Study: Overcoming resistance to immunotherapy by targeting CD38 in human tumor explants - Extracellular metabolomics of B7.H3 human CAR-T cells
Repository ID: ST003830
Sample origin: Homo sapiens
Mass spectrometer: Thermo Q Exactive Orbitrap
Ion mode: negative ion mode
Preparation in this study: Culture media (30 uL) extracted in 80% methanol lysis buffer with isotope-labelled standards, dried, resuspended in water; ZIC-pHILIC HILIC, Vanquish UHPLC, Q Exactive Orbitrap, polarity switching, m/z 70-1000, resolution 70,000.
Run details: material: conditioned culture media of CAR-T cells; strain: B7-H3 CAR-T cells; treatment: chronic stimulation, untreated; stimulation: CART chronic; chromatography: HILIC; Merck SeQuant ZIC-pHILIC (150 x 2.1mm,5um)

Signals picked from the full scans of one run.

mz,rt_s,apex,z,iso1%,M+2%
111.008,733,1.0e7,1,6,-
191.019,735,1.5e8,1,7,1
173.009,735,1.4e7,1,7,1
129.019,735,8.1e6,1,5,1
111.008,737,1.1e7,1,6,1
89.024,738,7.3e6,-,-,-
128.035,738,5.0e6,-,-,-
294.993,739,6.7e6,1,5,3
96.969,741,2.9e6,-,-,-
94.980,742,1.7e7,-,-,-
216.981,745,7.8e6,1,7,4
89.024,751,6.4e6,-,-,-
131.082,752,2.1e7,1,6,-
94.980,757,1.8e7,-,-,-
89.024,764,5.7e6,-,-,-
89.024,786,5.4e6,-,-,-
116.983,787,2.1e7,1,4,1
94.980,787,1.7e7,-,-,-
94.980,798,1.6e7,-,-,-
189.004,805,7.1e6,1,6,-
145.098,811,6.6e7,1,7,-
319.063,812,3.7e6,-,-,-
94.980,819,1.8e7,-,-,-
128.035,829,3.1e6,-,-,-
89.024,833,5.2e6,-,-,-
94.980,838,1.8e7,-,-,-
156.077,841,7.2e6,1,6,-
195.086,841,3.9e6,1,7,-
173.104,842,3.1e8,1,7,-
131.082,842,6.5e7,1,0,-
174.101,842,4.3e6,1,7,-
521.326,843,1.8e7,1,20,4
347.215,843,1.4e7,1,13,1
695.441,843,8.3e6,1,29,7
132.086,843,3.5e6,1,3,-
369.197,847,6.3e6,-,-,-
89.024,849,4.6e6,-,-,-
101.024,850,3.4e6,-,-,-
172.958,859,1.0e7,-,-,-
154.947,859,2.9e6,-,-,-
94.980,862,1.7e7,-,-,-
89.024,870,4.0e6,-,-,-
191.019,883,2.9e6,-,-,-
194.905,885,1.7e7,-,-,-
272.883,885,6.6e6,-,-,-
112.937,902,9.0e6,-,-,-
94.981,910,1.4e7,-,-,-
94.980,923,1.4e7,-,-,-
254.981,929,3.0e6,1,7,4
94.981,931,1.2e7,-,-,-
94.980,948,1.5e7,-,-,-
94.980,959,1.4e7,-,-,-
94.980,988,1.4e7,-,-,-
94.980,1006,1.4e7,-,-,-
172.958,1022,5.9e6,-,-,-
100.985,1039,5.9e6,-,-,-
80.012,1051,9.6e6,-,-,-
144.975,1054,1.3e7,-,-,-
453.849,1060,1.2e7,1,7,-
754.085,1060,6.7e6,-,-,-
719.765,1060,4.9e6,-,-,-
983.674,1060,4.8e6,-,-,-
944.024,1060,3.3e6,-,-,-
144.975,1061,2.0e7,1,3,-
526.827,1061,7.6e6,-,-,-
613.299,1061,6.2e6,-,-,-
895.369,1061,4.4e6,-,-,-
707.771,1061,3.7e6,-,-,-
878.211,1061,3.4e6,-,-,-
930.690,1062,2.9e7,1,14,-
348.387,1062,1.0e7,2,57,-
484.849,1062,5.8e6,1,10,-
246.942,1062,4.8e6,-,-,-
696.773,1062,4.3e6,-,-,-
665.778,1064,3.6e7,1,13,-
685.776,1064,3.1e7,1,13,-
844.724,1064,1.3e7,1,16,-
897.705,1064,1.1e7,-,-,-
877.709,1064,1.1e7,-,-,-
908.707,1064,1.0e7,1,11,-
96.988,1064,7.4e6,-,-,-
652.789,1064,7.3e6,-,-,-
789.405,1064,7.0e6,-,-,-
683.441,1064,6.7e6,-,-,-
480.852,1064,6.2e6,-,-,-
838.059,1064,6.1e6,-,-,-
950.689,1064,6.1e6,1,24,-
686.278,1064,5.3e6,2,76,-
739.259,1064,5.0e6,2,61,-
864.719,1064,4.6e6,-,-,-
860.049,1064,4.3e6,-,-,-
792.243,1064,4.1e6,2,50,-
100.985,1065,6.8e7,-,-,-
312.913,1065,3.4e7,1,5,-
632.793,1065,3.3e7,1,10,-
559.814,1065,3.0e7,1,10,-
184.967,1065,2.8e7,-,-,-
771.745,1065,2.1e7,1,14,-
401.369,1065,1.2e7,1,9,-
80.012,1065,1.1e7,-,-,-
